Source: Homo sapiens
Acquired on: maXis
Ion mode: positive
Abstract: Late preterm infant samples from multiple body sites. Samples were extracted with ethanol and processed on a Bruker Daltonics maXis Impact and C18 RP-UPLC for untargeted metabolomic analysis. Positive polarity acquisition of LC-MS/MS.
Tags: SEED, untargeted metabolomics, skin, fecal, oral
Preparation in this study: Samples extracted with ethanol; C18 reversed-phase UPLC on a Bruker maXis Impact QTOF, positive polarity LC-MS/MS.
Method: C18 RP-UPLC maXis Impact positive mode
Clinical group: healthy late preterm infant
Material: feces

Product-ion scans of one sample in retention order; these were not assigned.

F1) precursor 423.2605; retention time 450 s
```text
134.9874|11
152.9983|47
162.9828|36
180.9938|100
181.9971|4
199.0048|17
237.0572|4
```

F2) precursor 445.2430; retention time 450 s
```text
179.0718|6
259.0400|4
315.1043|6
333.1153|4
389.1790|8
443.3450|100
445.2434|17
```

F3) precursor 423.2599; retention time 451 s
```text
134.9872|11
152.9982|50
162.9826|35
180.9933|100
181.9970|4
199.0042|16
237.0576|4
```

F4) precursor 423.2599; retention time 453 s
```text
89.0624|4
134.9872|11
152.9981|49
162.9826|36
180.9934|100
181.9969|4
199.0039|16
237.0579|4
```

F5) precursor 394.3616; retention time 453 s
```text
85.1034|38
89.0627|91
109.1050|7
133.0885|100
151.0986|19
157.1064|12
159.1225|17
177.1146|27
195.1263|83
197.1310|7
230.1591|18
377.3335|17
```

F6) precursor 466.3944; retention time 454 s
```text
71.0882|15
83.0879|8
85.1045|24
89.0630|100
133.0888|73
134.0929|6
177.1157|27
180.9932|15
239.1536|8
283.1806|13
296.1991|10
399.3384|10
463.3151|8
464.3113|10
```

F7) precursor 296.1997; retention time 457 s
```text
145.0204|15
148.0617|7
161.0686|33
163.0319|19
181.0422|12
183.0824|27
189.0492|16
205.0957|33
207.0578|50
225.0687|15
233.0758|22
251.0856|65
277.1006|24
296.1987|100
```

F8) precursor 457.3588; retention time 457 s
```text
163.1515|1
175.1171|2
189.1675|5
207.1787|11
208.1821|1
215.1468|3
229.1630|10
230.1674|1
233.1598|7
247.1741|4
399.3133|3
437.3506|6
455.3590|8
457.3586|100
```

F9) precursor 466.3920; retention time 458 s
```text
71.0859|6
85.1043|25
89.0625|90
99.1197|7
126.0244|6
133.0887|100
134.0920|10
177.1154|27
183.2144|7
239.1545|9
252.1714|7
283.1824|12
463.3113|17
464.3219|9
```

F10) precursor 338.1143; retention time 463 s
```text
163.0326|17
251.0860|29
338.1119|100
```

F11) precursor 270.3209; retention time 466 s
```text
71.0890|12
85.1045|14
105.0377|5
270.3209|100
```

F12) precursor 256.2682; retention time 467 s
```text
71.0892|1
74.0636|2
83.0879|1
88.0784|10
93.0748|1
95.0890|1
102.0935|11
116.1100|4
130.1253|3
144.1427|1
158.1578|2
172.1739|1
214.2169|1
256.2681|100
```

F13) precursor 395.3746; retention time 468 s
```text
81.0725|29
95.0885|33
105.0726|22
109.1033|30
131.0885|26
133.1035|44
145.1041|99
147.1187|53
157.1044|25
159.1202|100
173.1345|27
185.1342|23
213.1671|20
395.3755|84
```

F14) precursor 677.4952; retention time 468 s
```text
337.1115|19
338.1137|3
365.1429|34
366.1479|7
631.4040|1
674.4496|1
675.4249|2
675.4683|2
677.4946|100
```

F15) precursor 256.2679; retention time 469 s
```text
88.0783|11
172.1738|4
256.2683|100
```

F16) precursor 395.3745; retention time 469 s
```text
81.0736|24
95.0884|31
105.0720|38
107.0882|27
121.1027|28
131.0891|31
133.1043|56
145.1042|97
147.1189|50
157.1044|34
159.1192|100
173.1344|26
213.1673|24
395.3752|67
```

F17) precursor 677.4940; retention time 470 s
```text
337.1112|23
338.1154|4
365.1435|44
366.1474|9
675.4531|3
677.4935|100
```

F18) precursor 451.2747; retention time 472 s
```text
89.0619|4
133.0886|7
149.0618|4
187.1532|4
205.1589|4
229.1605|3
233.1588|5
383.3340|3
395.2109|12
435.3316|6
448.3278|3
449.2917|5
449.3299|7
451.2754|100
```

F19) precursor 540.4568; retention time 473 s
```text
83.0898|11
85.1055|12
89.0622|46
133.0886|100
134.0933|14
177.1151|49
267.1366|9
327.2070|28
523.4300|26
537.4014|11
538.3212|9
```

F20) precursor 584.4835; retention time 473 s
```text
89.0613|76
127.1539|16
133.0894|100
177.1138|24
197.2296|24
227.1292|18
267.1632|16
270.3188|42
483.3753|46
484.3806|25
558.0286|17
567.4642|21
581.3714|19
582.3757|18
```

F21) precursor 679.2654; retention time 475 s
```text
337.1117|51
338.1149|12
365.1430|100
366.1461|22
367.1484|4
677.4195|8
677.4938|93
```

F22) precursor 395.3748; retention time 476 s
```text
81.0729|21
95.0884|36
105.0721|27
107.0882|21
109.1035|26
119.0882|22
131.0887|32
133.1041|49
145.1036|100
147.1197|50
157.1047|25
159.1203|89
173.1359|28
395.3744|71
```

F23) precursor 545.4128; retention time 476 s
```text
117.0926|1
125.1039|1
209.1230|2
245.0741|1
313.2001|1
331.2210|1
337.1114|8
338.1118|2
389.2526|2
447.3072|3
505.3378|1
543.3438|3
543.3989|3
545.4127|100
```

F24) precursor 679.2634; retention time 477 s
```text
337.1107|43
338.1137|14
365.1423|100
366.1464|23
367.1524|6
677.4940|50
```

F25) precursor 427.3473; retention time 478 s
```text
105.0353|5
145.1051|7
159.1198|5
273.2266|5
285.1953|5
311.3007|16
381.3225|14
411.3258|5
425.3607|9
427.3437|100
```

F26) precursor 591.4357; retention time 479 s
```text
411.3696|100
412.3723|35
413.3752|5
429.3770|4
589.4391|46
591.4426|4
```

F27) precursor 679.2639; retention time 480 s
```text
337.1102|43
338.1156|7
365.1419|100
366.1463|21
367.1513|4
677.4929|40
```

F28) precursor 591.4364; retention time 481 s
```text
411.3698|100
412.3734|31
413.3764|3
589.4404|31
```

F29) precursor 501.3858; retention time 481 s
```text
123.0851|1
223.0956|1
499.3797|3
501.3853|100
```

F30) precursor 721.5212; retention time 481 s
```text
184.0762|3
337.1112|2
718.4990|2
719.4581|8
721.5221|100
```

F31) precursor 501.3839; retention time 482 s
```text
95.0874|1
109.1010|1
121.1053|1
377.1973|1
498.3572|1
499.3759|3
501.3845|100
```

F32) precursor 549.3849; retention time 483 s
```text
200.1064|1
233.0818|2
337.1099|9
338.1111|1
421.2254|2
546.3115|1
546.3535|2
546.4155|18
547.3721|17
549.3861|100
```

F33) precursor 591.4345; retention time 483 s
```text
411.3701|61
412.3744|21
413.3792|4
589.4390|100
```

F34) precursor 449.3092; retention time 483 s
```text
81.0714|5
89.0622|6
133.0887|9
321.2484|6
341.3109|8
447.3042|12
449.3112|100
```

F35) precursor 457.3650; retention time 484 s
```text
109.1029|4
121.1048|3
175.1508|5
187.1497|7
215.1466|6
403.3408|5
421.3541|41
422.3572|13
437.3468|12
438.3528|6
439.3645|17
440.3728|5
455.3580|91
457.3588|100
```

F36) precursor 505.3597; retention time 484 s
```text
161.0992|2
337.1714|5
502.3303|2
502.3914|19
503.3472|9
503.3877|8
505.3585|100
```

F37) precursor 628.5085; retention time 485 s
```text
85.1067|17
89.0623|31
133.0876|100
141.1672|18
177.1167|46
293.1839|17
337.1111|18
611.4863|25
625.0492|40
625.4361|25
```

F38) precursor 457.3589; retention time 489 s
```text
135.1175|1
149.0632|1
187.1538|1
191.1829|1
421.3544|3
422.3551|1
439.3299|1
455.1335|1
455.2806|1
455.3414|16
457.3585|100
```

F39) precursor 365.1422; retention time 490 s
```text
243.1013|9
249.0508|5
365.1421|100
```

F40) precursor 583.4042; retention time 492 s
```text
117.0933|3
180.9925|4
227.1285|3
235.0021|3
244.9869|3
263.0009|8
267.1657|3
337.1102|4
558.0245|7
580.3801|4
580.4373|3
581.3533|3
581.4058|3
583.4042|100
```

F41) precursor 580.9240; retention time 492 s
```text
180.9934|48
199.0016|7
216.9935|8
219.0088|7
235.0054|20
237.0567|9
244.9890|15
262.9987|100
264.0021|13
275.0704|5
319.0651|12
375.1322|6
393.1384|7
449.2001|7
```

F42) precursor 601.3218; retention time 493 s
```text
179.0703|13
259.0381|17
315.1021|37
316.1047|6
443.1872|4
471.1836|9
499.2509|10
500.2541|3
501.2667|5
527.2473|15
528.2496|5
545.2576|17
546.2610|4
601.3215|100
```

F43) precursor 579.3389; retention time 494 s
```text
162.9820|8
180.9924|48
199.0033|10
216.9934|8
219.0085|9
235.0037|32
237.0554|10
244.9883|20
262.9992|100
264.0032|10
319.0634|16
375.1274|6
393.1371|5
449.2009|7
```

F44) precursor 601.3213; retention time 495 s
```text
177.0314|3
179.0707|12
259.0381|14
315.1021|37
316.1054|6
443.1871|4
471.1841|10
499.2516|10
501.2662|4
527.2468|15
528.2499|5
545.2577|17
546.2602|5
601.3216|100
```

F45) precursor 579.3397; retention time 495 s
```text
162.9819|8
180.9925|50
199.0033|10
216.9928|9
219.0081|9
235.0036|36
237.0562|9
244.9886|18
262.9991|100
264.0023|10
319.0619|15
375.1264|6
393.1380|6
449.2014|7
```

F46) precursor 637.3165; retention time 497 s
```text
147.1193|6
239.0495|3
337.0272|19
393.0920|29
394.0945|4
469.1249|4
525.1885|29
526.1928|8
581.2527|100
582.2559|32
583.2556|6
637.3160|42
```

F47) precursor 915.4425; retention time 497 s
```text
355.0749|12
356.0766|3
527.2451|3
545.2542|4
601.3215|100
602.3240|32
603.3287|6
```

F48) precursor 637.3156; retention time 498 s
```text
147.1194|8
239.0492|4
337.0285|29
393.0919|38
394.0972|6
469.1257|6
525.1893|35
526.1912|9
581.2526|100
582.2556|34
583.2581|6
637.3152|37
```

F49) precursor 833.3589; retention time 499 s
```text
89.0616|1
133.0903|1
147.0482|1
184.0746|2
337.1093|1
355.0741|4
356.0755|5
357.0730|9
358.0713|3
359.0711|1
375.0818|1
830.4026|1
831.5270|1
833.3595|100
```

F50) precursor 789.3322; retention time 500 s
```text
133.0876|1
147.0493|2
184.0758|2
337.1040|1
355.0761|4
356.0771|5
357.0724|7
358.0697|3
359.0708|1
365.1435|1
375.0848|1
475.3167|1
787.5507|1
789.3319|100
```

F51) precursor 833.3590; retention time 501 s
```text
147.0467|2
184.0778|5
355.0746|3
356.0756|5
357.0733|10
358.0687|2
517.3608|1
829.5727|3
830.5306|3
831.4785|2
831.5480|3
833.3594|100
```

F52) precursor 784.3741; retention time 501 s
```text
133.0883|9
147.0502|12
148.0494|4
184.0750|7
191.0773|4
285.0145|9
286.0145|4
355.0755|100
356.0757|30
357.0730|23
358.0759|6
373.0879|7
453.2575|6
784.3806|5
```

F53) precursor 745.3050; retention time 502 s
```text
147.0502|1
184.0767|1
287.0097|1
355.0762|1
356.0753|3
357.0742|7
358.0737|2
359.0706|1
743.5106|1
745.3043|100
```

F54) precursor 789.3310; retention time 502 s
```text
184.0751|8
287.0145|1
337.1105|3
338.1122|2
355.0788|3
356.0744|5
357.0744|11
445.2437|2
785.5256|2
786.5283|2
787.4533|2
787.5129|3
787.5540|4
789.3329|100
```

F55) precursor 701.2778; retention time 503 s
```text
147.0492|1
184.0777|1
227.1319|1
286.0126|1
356.0756|2
357.0725|4
358.0747|1
699.4761|1
701.2780|100
```

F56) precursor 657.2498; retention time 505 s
```text
93.0732|1
333.1659|1
337.1094|1
338.1115|2
339.1137|1
340.1168|1
355.0778|1
356.0780|1
357.0679|2
358.0684|1
654.4819|1
655.4555|2
657.2511|100
```

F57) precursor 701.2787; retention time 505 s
```text
145.0721|1
184.0748|3
337.1112|1
356.0795|3
357.0718|3
358.0660|2
359.0652|1
401.2381|1
404.2469|1
698.4890|1
699.4591|4
701.2786|100
```

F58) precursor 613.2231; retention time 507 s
```text
129.0185|2
317.1749|7
319.1922|2
337.1135|1
357.0734|2
451.2767|2
459.2850|2
505.2881|2
609.8765|1
610.3494|5
610.4075|1
611.3581|2
611.4115|7
613.2242|100
```

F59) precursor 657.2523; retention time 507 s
```text
301.0604|2
338.1172|2
339.1182|4
655.4395|3
657.2506|100
```

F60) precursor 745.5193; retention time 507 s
```text
184.0764|1
309.2833|3
310.2881|2
311.2976|1
337.1108|1
357.0684|1
445.2697|1
743.4864|2
745.5194|100
```

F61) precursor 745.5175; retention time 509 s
```text
177.1172|3
309.2767|4
310.2866|3
337.1136|4
742.5247|3
743.4846|7
745.5173|100
```

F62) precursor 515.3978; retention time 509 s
```text
137.1361|4
213.1164|6
299.0672|4
512.3723|34
513.3725|19
515.3989|100
```

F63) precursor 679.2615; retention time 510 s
```text
309.2820|5
337.1087|51
338.1130|7
365.1409|100
366.1463|21
```

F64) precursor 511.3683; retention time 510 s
```text
509.3573|14
511.3673|100
```

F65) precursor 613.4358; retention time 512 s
```text
129.0195|1
279.2302|1
309.2856|2
317.1768|4
318.1796|2
319.1973|1
337.1107|1
427.3663|2
610.3517|1
611.4161|18
611.7646|1
611.8011|1
611.9178|9
613.4383|100
```

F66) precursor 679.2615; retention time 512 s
```text
337.1097|40
338.1126|10
365.1418|100
366.1438|19
367.1479|3
677.4413|4
```

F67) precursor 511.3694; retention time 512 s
```text
187.1490|5
509.3488|5
511.3693|100
```

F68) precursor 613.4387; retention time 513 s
```text
125.0968|3
149.0952|3
310.2874|3
317.1776|17
337.1089|4
610.3503|6
611.3502|2
611.4188|30
611.9178|26
613.4357|100
```

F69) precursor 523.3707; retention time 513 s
```text
161.1334|6
209.0827|11
211.0975|17
309.2820|38
310.2922|15
313.2786|13
521.3553|35
523.3685|100
```

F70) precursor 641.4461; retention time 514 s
```text
117.0927|2
133.0861|3
153.0932|2
233.1752|2
325.2050|3
337.1069|3
345.2105|2
638.4401|3
639.4234|4
641.4444|100
```

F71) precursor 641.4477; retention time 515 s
```text
117.0917|3
175.1364|3
186.1295|1
189.1160|2
325.2012|2
337.1075|3
389.2546|3
416.2461|2
455.3588|1
505.3442|2
621.4329|2
638.4424|3
639.4291|2
641.4441|100
```

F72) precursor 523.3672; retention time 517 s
```text
209.0826|4
211.0958|5
313.2818|4
521.3530|44
523.3684|100
```

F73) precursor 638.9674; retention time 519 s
```text
115.0759|30
117.0919|53
175.1338|57
325.2029|54
337.1057|40
389.2607|27
447.2971|62
505.3345|35
635.4438|42
635.4999|39
636.4201|25
636.4690|27
637.4457|100
```

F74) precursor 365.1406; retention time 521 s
```text
109.1045|12
243.0996|8
365.1412|100
```

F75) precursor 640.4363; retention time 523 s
```text
115.0760|4
317.1765|5
503.3165|4
581.2930|4
637.3466|4
637.4421|7
638.4439|6
638.5025|3
640.4346|100
```

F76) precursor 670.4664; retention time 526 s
```text
117.0946|3
175.1318|3
505.3422|2
563.3816|2
667.4655|3
667.5234|8
668.4622|2
668.5187|2
670.4655|100
```

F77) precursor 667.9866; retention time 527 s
```text
117.0928|98
138.0604|29
171.1024|29
175.1344|66
233.1763|33
331.2065|43
337.0853|29
337.1096|38
447.2922|37
621.4177|39
664.4688|31
665.4517|100
666.4617|32
```

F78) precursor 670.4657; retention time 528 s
```text
117.0925|4
157.1059|1
175.1368|2
233.1806|2
337.1122|2
389.2528|3
447.2943|2
505.3312|1
563.3875|1
621.4286|1
667.4592|1
667.5172|3
668.5240|2
670.4656|100
```

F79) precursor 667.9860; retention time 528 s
```text
115.0781|25
117.0917|78
157.1258|30
175.1345|72
186.1272|35
337.1047|34
365.3419|27
389.2515|53
447.2930|33
505.3535|61
621.4336|26
665.4327|100
665.5022|39
666.4269|46
```

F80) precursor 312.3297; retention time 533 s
```text
88.0779|14
105.0357|15
149.0615|37
150.0644|2
242.2922|2
312.3287|100
```

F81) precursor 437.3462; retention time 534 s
```text
119.0881|1
121.1046|1
135.1197|2
173.1343|2
175.1112|1
203.1502|1
213.1330|2
217.1949|1
287.2399|2
419.3355|4
420.3339|1
435.2730|1
437.3463|100
```

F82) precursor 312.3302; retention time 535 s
```text
88.0768|11
105.0353|55
135.0817|5
149.0618|98
150.0666|6
310.3129|7
312.3293|100
```

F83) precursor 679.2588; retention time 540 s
```text
87.0459|3
337.1075|47
338.1124|12
365.1403|100
366.1425|22
677.4590|3
```

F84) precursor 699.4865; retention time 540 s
```text
117.0930|3
175.1362|2
184.0756|1
215.1468|1
337.1074|1
389.2546|3
401.2293|2
447.2962|3
505.3389|2
563.3800|3
621.4322|2
679.4669|2
697.4708|1
699.4865|100
```

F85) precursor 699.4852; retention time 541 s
```text
117.0925|3
175.1342|2
184.0747|1
233.1751|2
313.2023|1
337.1055|1
389.2551|3
447.3007|4
505.3426|3
563.3854|2
621.4222|2
679.4639|2
697.4609|1
699.4855|100
```

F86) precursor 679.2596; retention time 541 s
```text
87.0463|4
108.0877|6
115.0744|3
117.0929|5
175.1349|4
337.1089|50
338.1143|10
365.1396|100
366.1434|22
```

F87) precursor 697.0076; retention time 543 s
```text
117.0923|91
157.1051|37
175.1337|46
186.1266|27
389.2554|64
447.2995|69
505.3432|59
506.3494|29
563.3803|45
621.4236|24
679.4721|22
693.4659|100
694.4676|58
695.4636|35
```

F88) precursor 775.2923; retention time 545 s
```text
184.0739|10
321.2452|3
337.1096|3
361.0398|3
431.0959|4
432.0993|2
772.5433|3
773.5140|4
775.2959|100
```

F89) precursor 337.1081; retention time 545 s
```text
189.1682|3
254.8674|2
256.2720|2
298.3149|18
335.1847|5
337.1078|100
```

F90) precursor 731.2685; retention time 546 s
```text
184.0752|100
185.0786|6
728.4956|4
729.0061|3
729.5085|4
731.2687|30
```

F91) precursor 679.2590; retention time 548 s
```text
337.1084|47
338.1109|10
365.1394|100
366.1428|20
677.4474|4
```
